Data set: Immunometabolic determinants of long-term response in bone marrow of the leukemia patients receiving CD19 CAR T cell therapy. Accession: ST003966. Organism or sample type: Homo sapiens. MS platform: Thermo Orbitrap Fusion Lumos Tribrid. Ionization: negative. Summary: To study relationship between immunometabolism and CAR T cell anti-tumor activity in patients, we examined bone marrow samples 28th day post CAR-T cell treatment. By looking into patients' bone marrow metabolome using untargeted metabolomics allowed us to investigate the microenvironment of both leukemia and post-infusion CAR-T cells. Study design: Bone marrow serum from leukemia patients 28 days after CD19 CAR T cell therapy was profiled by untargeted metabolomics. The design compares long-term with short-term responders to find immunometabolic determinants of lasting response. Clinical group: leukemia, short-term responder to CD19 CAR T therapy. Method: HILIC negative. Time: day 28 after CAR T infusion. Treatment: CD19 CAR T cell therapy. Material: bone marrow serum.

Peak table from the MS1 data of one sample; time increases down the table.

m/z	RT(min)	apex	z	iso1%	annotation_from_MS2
112.9856	3.44	1.1e7	-	-
116.9285	3.45	8.6e6	1	1
112.9858	3.46	1.1e7	-	-
116.9285	3.56	9.4e6	1	1
225.0629	3.60	2.0e6	1	9	C8H9N4O4-
267.0734	3.67	4.3e7	1	11
116.9286	3.75	9.6e6	-	-
246.0750	3.75	2.4e6	1	3
122.0840	3.83	2.5e6	-	-
112.9858	3.90	1.1e7	-	-
112.0516	3.90	2.9e6	-	-
117.0557	3.91	2.7e7	1	6	C5H9O3-
380.0068	4.01	1.9e6	-	-
250.9514	4.03	2.7e6	1	11
269.0891	4.04	1.8e6	1	11	C10H13N4O5-
151.0260	4.07	3.0e8	1	5
303.0596	4.07	2.9e7	1	10	C10H7N8O4-
112.9856	4.08	1.3e7	-	-
325.0416	4.08	3.9e6	-	-	C10H6N8NaO4-
265.0190	4.08	3.1e6	-	-
214.0218	4.08	1.5e6	-	-
152.0232	4.10	4.0e6	-	-
151.0331	4.11	3.2e6	1	4
87.0087	4.23	8.5e6	-	-	C3H3O3-
112.9855	4.27	1.3e7	-	-
89.0246	4.30	2.3e6	-	-	C3H5O3-
112.0516	4.31	3.3e7	1	0
243.0622	4.31	1.6e7	1	10	C9H11N2O6-
279.0389	4.31	2.0e6	1	11
331.0784	4.32	4.8e6	1	13
245.0779	4.32	4.1e6	1	9
112.9856	4.36	1.2e7	-	-
116.9285	4.42	8.0e6	-	-
135.0312	4.45	2.8e7	1	6	C5H3N4O-
116.9287	4.46	7.3e6	-	-
204.0665	4.57	2.2e6	-	-	C11H10NO3-
112.9856	4.61	1.1e7	-	-
87.0087	4.73	2.2e7	1	0	C3H3O3-
582.3420	4.77	2.5e6	1	31
293.1759	4.81	3.9e6	-	-	C17H25O4-
582.3780	4.94	2.2e6	1	29	LPC 18:0, C26H54NO7P [M+CH3COO]-
141.0169	4.96	1.9e6	-	-	C4H6NaO4-
112.9856	4.99	1.0e7	-	-
578.3470	4.99	3.5e6	-	-
580.3623	4.99	2.3e6	-	-
554.3464	5.07	1.2e7	-	-	C26H53NO9P-
480.3098	5.12	4.2e6	1	25	C23H47NO7P-
555.3500	5.12	3.3e6	1	20
73.0294	5.18	1.9e6	-	-
311.1402	5.28	7.0e6	1	18	C18H19N2O3-
761.5819	5.29	1.5e6	1	43
197.0680	5.33	2.9e6	1	8	5-Acetylamino-6-amino-3-methyluracil, C7H10N4O3 [M-H]-
283.0684	5.35	3.4e6	1	11
476.2786	5.35	1.9e6	1	25	LPE 18:2, C23H44NO7P [M-H]-
199.0379	5.36	1.5e6	1	8
223.0823	5.42	2.9e7	1	9
163.0612	5.42	6.1e6	1	7	C6H11O5-
602.3473	5.45	3.0e6	1	34
582.3778	5.46	1.4e7	1	31	LPC 18:0, C26H54NO7P [M+CH3COO]-
508.3410	5.46	3.3e6	1	28	C25H51NO7P-
580.3621	5.47	1.3e7	1	29
506.3253	5.47	3.4e6	1	27
578.3467	5.49	1.8e7	1	31
504.3100	5.49	5.2e6	1	28	C25H47NO7P-
554.3465	5.50	6.2e7	1	29
480.3098	5.50	2.0e7	1	26	C23H47NO7P-
103.0402	5.51	8.3e6	-	-	C4H7O3-
109.0407	5.51	1.7e6	1	7	C5H5N2O-
552.3315	5.52	2.9e6	1	30
478.2942	5.52	2.1e6	1	26	LPE 18:1, C23H46NO7P [M-H]-
436.2837	5.52	1.5e6	1	23	C21H43NO6P-
151.0261	5.55	1.9e7	1	6
526.3155	5.55	1.6e6	1	28
452.2787	5.55	1.6e6	1	23
524.2786	5.56	2.3e6	1	28	LPE 22:6, C27H44NO7P [M-H]-
500.2785	5.57	7.2e6	1	27
480.3096	5.57	3.5e6	1	27	C23H47NO7P-
478.2939	5.59	6.5e6	1	25	LPE 18:1, C23H46NO7P [M-H]-
116.9287	5.60	2.7e6	-	-
476.2784	5.61	1.5e7	1	26	LPE 18:2, C23H44NO7P [M-H]-
452.2786	5.61	5.1e6	1	22
112.9856	5.62	7.3e6	-	-
103.0400	5.68	2.6e7	1	0	C4H7O3-
271.9993	5.68	1.6e6	1	12
116.9287	5.71	3.0e6	-	-
254.6229	5.72	2.6e6	2	30
116.9285	5.72	3.2e6	-	-
224.0789	5.73	8.1e6	1	9	C8H10N5O3-
195.0523	5.74	2.6e6	1	7	C7H7N4O3-
178.0509	5.75	1.9e7	1	10	C9H8NO3-
448.3071	5.76	3.0e7	1	29
112.9856	5.78	6.9e6	-	-
89.0244	5.78	2.1e6	-	-	C3H5O3-
112.9856	5.83	6.3e6	-	-
116.9285	5.84	3.7e6	-	-
116.9285	5.86	3.9e6	-	-
124.9914	5.86	1.5e6	-	-
134.8947	5.87	1.9e7	1	0
181.0507	5.87	6.6e6	1	10	C9H9O4-
197.8080	5.87	3.0e6	1	2
195.8110	5.87	2.5e6	-	-
135.8947	5.87	2.2e6	1	8
89.0244	5.87	2.1e6	-	-	C3H5O3-
176.0387	5.87	1.6e6	-	-	N-formyl-l-methionine, C6H11NO3S [M-H]-
168.0302	5.96	2.2e6	1	7	N-(2-furoyl)glycine, C7H7NO4 [M-H]-
112.9858	6.00	1.6e6	-	-
112.9856	6.09	7.7e6	1	2
89.0243	6.09	5.9e6	1	0	C3H5O3-
158.9391	6.12	1.8e6	-	-
112.9858	6.13	6.1e6	-	-
263.1037	6.14	2.2e6	1	14	Phenylacetylglutamine, C13H16N2O4 [M-H]-
224.0565	6.17	3.8e6	1	9
428.0772	6.20	1.6e6	1	17
263.1037	6.20	1.5e6	1	15	Phenylacetylglutamine, C13H16N2O4 [M-H]-
92.9279	6.26	1.7e6	-	-
134.8947	6.27	3.5e7	1	0
197.8080	6.27	4.8e6	-	-
195.8110	6.27	3.9e6	-	-
135.8947	6.27	3.8e6	1	8
199.8050	6.27	2.3e6	-	-
153.8686	6.27	1.9e6	-	-
132.9003	6.27	1.8e6	-	-
243.0622	6.33	1.2e7	1	10	Pseudouridine, C9H12N2O6 [M-H]-
90.0276	6.33	6.4e6	1	1
89.0243	6.34	2.4e8	1	0	C3H5O3-
243.9680	6.34	3.9e6	1	10
187.0419	6.35	3.2e6	1	6
221.0123	6.35	1.6e6	1	6	C7H9O6S-
89.0242	6.36	2.8e8	1	0	C3H5O3-
90.0273	6.36	1.1e7	1	1
116.9285	6.45	5.0e6	-	-
111.0200	6.48	5.3e6	1	5
155.0098	6.49	6.5e6	1	6	C5H3N2O4-
130.0510	6.50	1.7e6	1	5	C5H8NO3-
111.0200	6.51	5.8e6	1	4
165.0750	6.52	2.3e7	1	9
164.0717	6.52	1.4e7	-	-
119.0349	6.52	3.6e6	1	5
203.0825	6.53	4.2e6	1	12
189.0405	6.53	3.3e6	1	8
119.0351	6.54	3.5e6	1	5
130.0873	6.54	1.7e6	-	-	C6H12NO2-
215.0327	6.55	1.3e7	1	7
158.9391	6.55	1.6e6	1	2
130.0873	6.61	9.0e6	1	6	C6H12NO2-
103.0037	6.61	4.6e6	1	3
104.0099	6.61	1.7e6	1	3
130.0875	6.64	4.4e6	-	-	C6H12NO2-
112.9857	6.65	5.3e6	-	-
155.0098	6.72	2.1e6	1	6	C5H3N2O4-
111.0200	6.72	1.8e6	1	4
112.9858	6.76	5.4e6	-	-
130.0873	6.77	7.1e6	1	7	C6H12NO2-
287.9942	6.78	4.1e6	1	14
112.9856	6.83	4.2e6	-	-
156.9908	6.88	1.3e8	1	5
352.9450	6.88	1.3e7	1	9
450.9221	6.88	7.0e6	1	10
254.9679	6.88	5.4e6	1	7
548.8996	6.88	1.7e6	1	14
148.0438	6.98	1.9e6	-	-
112.9856	7.01	6.3e6	-	-
116.9285	7.05	1.6e6	-	-
112.9856	7.10	6.7e6	1	2
116.9285	7.10	1.6e6	-	-
133.0506	7.13	3.3e6	1	5	C5H9O4-
113.0243	7.18	2.9e6	-	-
215.0327	7.20	1.7e7	1	7
124.1221	7.20	8.0e6	-	-
287.9942	7.22	3.7e6	1	15
242.0518	7.22	2.6e6	-	-
269.0877	7.23	2.6e6	1	10	C9H17O9-
71.0140	7.24	2.9e6	1	4
116.0717	7.25	7.5e6	1	6	C5H10NO2-
113.0244	7.25	7.4e6	1	5
101.0244	7.25	4.9e6	1	5
143.0348	7.25	4.6e6	1	6
161.0455	7.25	4.5e6	1	6
119.0349	7.25	4.2e6	1	5
296.1351	7.25	1.8e6	1	11	C11H22NO8-
131.0350	7.25	1.5e6	-	-
124.1218	7.26	4.6e7	1	6
179.0561	7.26	2.1e7	1	7
304.1853	7.26	1.2e7	1	11
239.0773	7.26	3.1e6	-	-	C8H15O8-
71.0138	7.26	3.0e6	1	4
181.0717	7.26	2.3e6	-	-
206.1249	7.28	1.4e7	1	8
370.1312	7.28	2.8e6	1	12
288.1281	7.28	2.5e6	1	10
452.1346	7.28	2.3e6	1	14
198.0747	7.28	1.6e6	1	8
89.0244	7.29	1.8e7	-	-	C3H5O3-
141.0121	7.30	2.5e6	-	-
321.0804	7.31	1.6e6	-	-
127.0012	7.34	3.0e6	-	-
171.0275	7.34	2.7e6	-	-	C5H8NaO5-
469.0293	7.35	1.0e8	1	13
291.0076	7.35	1.5e6	1	8
373.0106	7.35	1.5e6	-	-
